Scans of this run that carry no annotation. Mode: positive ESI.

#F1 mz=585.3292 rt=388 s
  95.0823 : 4.5
  109.0991 : 10.7
  123.1185 : 4.2
  267.2686 : 41.5
  268.2723 : 19.8
  285.2784 : 12.1
  317.2112 : 4.3
  319.2293 : 4.2
  337.1104 : 4.4
  341.3042 : 100.0
  342.3078 : 37.0
  343.3098 : 4.1
  359.3162 : 51.5
  360.3204 : 19.9
  415.2619 : 6.9
  416.2636 : 5.5
  583.2845 : 6.8

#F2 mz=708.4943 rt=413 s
  705.4374 : 8.6
  705.5565 : 12.3
  708.4968 : 100.0

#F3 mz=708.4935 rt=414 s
  704.5444 : 4.7
  708.4933 : 100.0

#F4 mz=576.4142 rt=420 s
  334.2429 : 4.6
  352.2537 : 4.4
  393.2109 : 5.0
  576.4147 : 100.0

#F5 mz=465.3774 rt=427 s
  133.0873 : 18.1
  159.0802 : 5.4
  177.1096 : 28.2
  178.1151 : 6.5
  195.1228 : 9.0
  237.1367 : 9.9
  283.1232 : 5.3
  283.1750 : 100.0
  284.1763 : 18.6
  285.1869 : 5.5
  315.1724 : 11.5

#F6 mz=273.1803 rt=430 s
  194.2041 : 5.2
  229.2164 : 8.6
  230.2214 : 9.3
  231.2222 : 7.8
  273.1801 : 100.0

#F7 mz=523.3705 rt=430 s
  133.0840 : 12.4
  221.1390 : 11.1
  239.1501 : 13.0
  247.1656 : 4.5
  267.2661 : 6.6
  273.1800 : 100.0
  274.1831 : 20.2
  283.1788 : 5.5
  287.1551 : 6.8
  297.1836 : 6.3
  327.1998 : 42.2
  328.2033 : 7.2
  341.3011 : 19.5
  359.3095 : 10.6
  509.4081 : 8.6
  523.3703 : 56.1

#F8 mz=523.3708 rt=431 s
  111.1152 : 8.9
  123.1162 : 8.6
  177.1105 : 9.6
  249.2574 : 4.8
  267.2688 : 67.2
  268.2711 : 16.6
  273.1801 : 100.0
  274.1811 : 16.0
  280.1613 : 5.4
  285.2838 : 9.7
  327.2018 : 51.1
  328.2013 : 5.1
  341.3041 : 52.9
  342.3095 : 16.6
  343.3214 : 6.9
  359.3129 : 33.4
  361.3116 : 6.3
  523.3717 : 41.6

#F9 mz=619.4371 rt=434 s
  124.0031 : 16.5
  351.9532 : 12.7
  393.9660 : 16.3
  413.9732 : 13.5
  415.9648 : 10.2
  477.9828 : 22.7
  521.3129 : 12.4
  540.0046 : 27.2
  561.2484 : 18.5
  563.2363 : 11.6
  600.4667 : 9.8
  605.4526 : 15.1
  616.4823 : 19.9
  617.3803 : 9.8
  619.4410 : 100.0

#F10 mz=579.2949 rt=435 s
  142.0546 : 4.9
  273.1776 : 8.7
  361.3859 : 5.8
  507.3090 : 7.3
  535.2668 : 9.7
  536.2839 : 8.2
  539.2314 : 12.0
  551.2319 : 6.7
  551.3032 : 4.8
  575.4172 : 5.0
  576.4218 : 26.4
  577.4205 : 9.3
  579.2952 : 100.0

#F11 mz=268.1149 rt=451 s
  93.0682 : 4.7
  95.0830 : 6.0
  103.0772 : 5.1
  109.1010 : 3.7
  159.1356 : 3.7
  172.0966 : 5.2
  186.1100 : 13.1
  187.1741 : 3.9
  193.1920 : 8.3
  211.2044 : 18.4
  229.2165 : 100.0
  230.2202 : 8.8
  247.2257 : 45.5
  268.1127 : 7.4

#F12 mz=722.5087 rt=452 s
  164.9230 : 13.5
  323.1938 : 8.1
  337.1064 : 9.5
  719.5470 : 6.4
  722.5082 : 100.0

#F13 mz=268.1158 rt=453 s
  103.0781 : 6.8
  137.1310 : 10.4
  172.0962 : 8.3
  186.1123 : 18.4
  211.2066 : 25.4
  212.2154 : 4.4
  229.2157 : 100.0
  247.2250 : 30.6
  248.2304 : 6.0
  268.1159 : 9.4

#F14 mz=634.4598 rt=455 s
  124.0087 : 9.5
  329.1706 : 18.6
  330.1742 : 7.1
  614.4805 : 7.7
  632.4315 : 8.8
  634.4605 : 100.0

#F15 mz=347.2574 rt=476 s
  315.2293 : 44.2
  316.2319 : 8.5
  317.2357 : 1.6
  347.2567 : 100.0

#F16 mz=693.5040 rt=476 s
  339.2262 : 10.2
  369.2382 : 100.0
  370.2409 : 22.5

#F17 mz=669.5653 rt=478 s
  189.0734 : 6.4
  221.2258 : 5.7
  315.2297 : 12.3
  347.2545 : 100.0
  348.2583 : 16.6
  349.2616 : 5.2
  370.2381 : 4.8
  379.1586 : 5.2
  449.3540 : 3.9
  491.3777 : 7.3
  667.2788 : 3.7
  667.4036 : 6.5

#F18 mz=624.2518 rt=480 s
  331.9553 : 8.9
  474.2268 : 9.5
  477.2262 : 31.1
  478.2262 : 13.2
  479.2311 : 7.5
  491.2069 : 55.1
  492.2120 : 19.8
  501.2257 : 14.6
  502.2337 : 8.5
  519.2333 : 8.7
  524.2437 : 7.9
  536.2375 : 97.9
  537.2412 : 31.7
  540.0009 : 15.2
  545.2126 : 8.8
  551.2542 : 10.8
  563.2235 : 15.5
  564.2253 : 10.5
  565.2417 : 7.7
  579.2528 : 8.0
  622.0305 : 47.0
  624.2501 : 100.0

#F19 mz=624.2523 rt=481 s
  433.2322 : 11.8
  446.2452 : 8.7
  447.2519 : 6.8
  477.2274 : 36.3
  478.2308 : 9.6
  491.2088 : 72.2
  492.2085 : 28.8
  493.2087 : 7.5
  501.2238 : 13.4
  502.2284 : 10.8
  505.2017 : 7.0
  518.2409 : 13.6
  521.2194 : 7.3
  536.2418 : 74.2
  537.2441 : 30.2
  538.2466 : 9.1
  551.2676 : 6.9
  563.2310 : 17.3
  564.2227 : 15.4
  604.4283 : 7.8
  622.0283 : 37.6
  624.2524 : 100.0

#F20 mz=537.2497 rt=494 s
  434.2525 : 9.2
  449.1936 : 8.2
  464.2176 : 6.1
  478.2364 : 5.1
  479.2415 : 5.8
  493.2626 : 11.7
  519.2415 : 6.3
  535.3344 : 7.6
  537.2486 : 100.0

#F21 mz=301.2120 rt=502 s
  95.0840 : 3.5
  109.1013 : 5.9
  151.1498 : 7.0
  222.2290 : 8.1
  240.2462 : 4.2
  257.2469 : 3.7
  258.2499 : 12.1
  301.2121 : 100.0

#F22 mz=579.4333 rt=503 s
  195.1446 : 3.8
  254.1169 : 5.1
  301.2104 : 100.0
  302.2143 : 14.7
  325.2120 : 40.1
  326.2100 : 7.9
  334.2328 : 3.7
  352.2525 : 4.9
  562.5314 : 3.7
  579.4324 : 53.2

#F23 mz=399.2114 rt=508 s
  399.2114 : 100.0
  399.3095 : 5.7

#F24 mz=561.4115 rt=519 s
  302.2089 : 2.9
  307.2574 : 3.0
  333.2005 : 5.2
  561.4111 : 100.0

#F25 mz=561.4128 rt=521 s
  301.2109 : 4.1
  302.2174 : 3.7
  303.2144 : 1.5
  307.2730 : 1.0
  308.2680 : 1.0
  315.1937 : 2.3
  333.2013 : 10.5
  334.2070 : 1.0
  471.3620 : 0.9
  559.1387 : 1.1
  559.4196 : 1.6
  561.4133 : 100.0

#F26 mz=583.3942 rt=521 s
  147.0453 : 11.8
  217.0767 : 12.6
  257.1134 : 14.1
  285.8997 : 17.1
  301.2129 : 12.6
  315.1872 : 10.7
  337.1730 : 22.2
  338.1779 : 6.3
  355.1864 : 60.3
  356.1890 : 19.1
  357.2097 : 5.5
  581.3651 : 6.9
  581.4184 : 7.0
  583.3921 : 100.0

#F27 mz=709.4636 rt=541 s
  357.2456 : 4.7
  667.4126 : 4.6
  709.4653 : 100.0

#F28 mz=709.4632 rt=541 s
  667.4214 : 4.8
  709.4631 : 100.0

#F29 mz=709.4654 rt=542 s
  229.1439 : 2.6
  564.3447 : 2.8
  709.4663 : 100.0

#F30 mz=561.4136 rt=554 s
  559.3989 : 5.5
  561.4126 : 100.0

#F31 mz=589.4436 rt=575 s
  276.2002 : 4.3
  313.2683 : 5.5
  333.2011 : 18.6
  587.5768 : 4.9
  589.4432 : 100.0

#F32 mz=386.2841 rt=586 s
  134.0959 : 35.3
  135.0981 : 9.8
  149.0242 : 4.2
  182.0977 : 6.3
  314.1906 : 8.8
  315.2064 : 8.8
  386.2838 : 100.0

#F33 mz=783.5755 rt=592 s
  391.2943 : 6.5
  392.3181 : 4.8
  393.2980 : 100.0
  394.2992 : 20.2
  395.3082 : 9.2
  413.2650 : 46.4
  414.2691 : 14.6
  415.2737 : 6.5
  588.4741 : 4.3

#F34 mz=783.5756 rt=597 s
  301.1412 : 5.5
  393.2998 : 100.0
  394.3018 : 29.8
  395.3039 : 3.7
  413.2677 : 66.9
  414.2702 : 17.8

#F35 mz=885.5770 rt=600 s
  413.2666 : 39.0
  414.2701 : 12.5
  494.5623 : 4.2
  495.2995 : 100.0
  496.3032 : 42.5
  497.3091 : 6.7
  498.2351 : 3.4
  536.3204 : 3.7
  885.5713 : 4.9

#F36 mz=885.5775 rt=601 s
  286.9689 : 5.2
  302.1464 : 5.3
  399.0939 : 6.9
  413.2635 : 50.9
  414.2688 : 12.1
  494.5562 : 13.5
  495.2995 : 100.0
  496.3018 : 35.7
  497.3077 : 10.6
  536.3251 : 11.6
  882.6014 : 5.6
  885.5709 : 6.8

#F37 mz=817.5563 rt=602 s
  179.1105 : 4.2
  301.1402 : 5.2
  302.1437 : 3.9
  315.1508 : 5.6
  413.2653 : 100.0
  414.2698 : 27.7
  425.2673 : 3.5
  427.2811 : 65.7
  428.2868 : 21.4
  429.2387 : 58.6
  430.2419 : 12.7
  431.2402 : 5.7
  590.4814 : 5.1

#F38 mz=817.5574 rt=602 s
  149.0246 : 6.2
  155.1081 : 4.1
  171.0103 : 8.2
  189.0164 : 7.4
  301.1393 : 11.2
  302.1419 : 5.5
  391.2813 : 5.2
  413.2661 : 99.2
  414.2683 : 34.1
  415.2740 : 11.2
  425.3699 : 5.2
  427.2816 : 100.0
  428.2848 : 35.2
  429.2362 : 63.8
  429.2862 : 9.1
  430.2458 : 20.2
  430.2982 : 3.8
  431.2351 : 5.9
  431.2985 : 5.2
  431.3553 : 4.4
  454.2862 : 5.9
  551.4938 : 4.6

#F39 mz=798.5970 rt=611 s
  149.0233 : 18.5
  150.0269 : 3.1
  167.0328 : 4.1
  301.1423 : 6.9
  391.2859 : 14.0
  392.2872 : 3.5
  393.2971 : 5.3
  413.2674 : 100.0
  427.2759 : 3.1

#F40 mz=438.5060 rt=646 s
  437.1999 : 31.5
  437.3559 : 22.1
  438.5046 : 100.0

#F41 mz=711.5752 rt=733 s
  528.5351 : 2.9
  709.4725 : 2.8
  711.5754 : 100.0

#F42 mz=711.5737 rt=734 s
  527.5419 : 2.7
  711.5745 : 100.0

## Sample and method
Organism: Cyanobacteria
Acquired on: maXis
Dataset: Cyanobacteria Plate 32 33 34
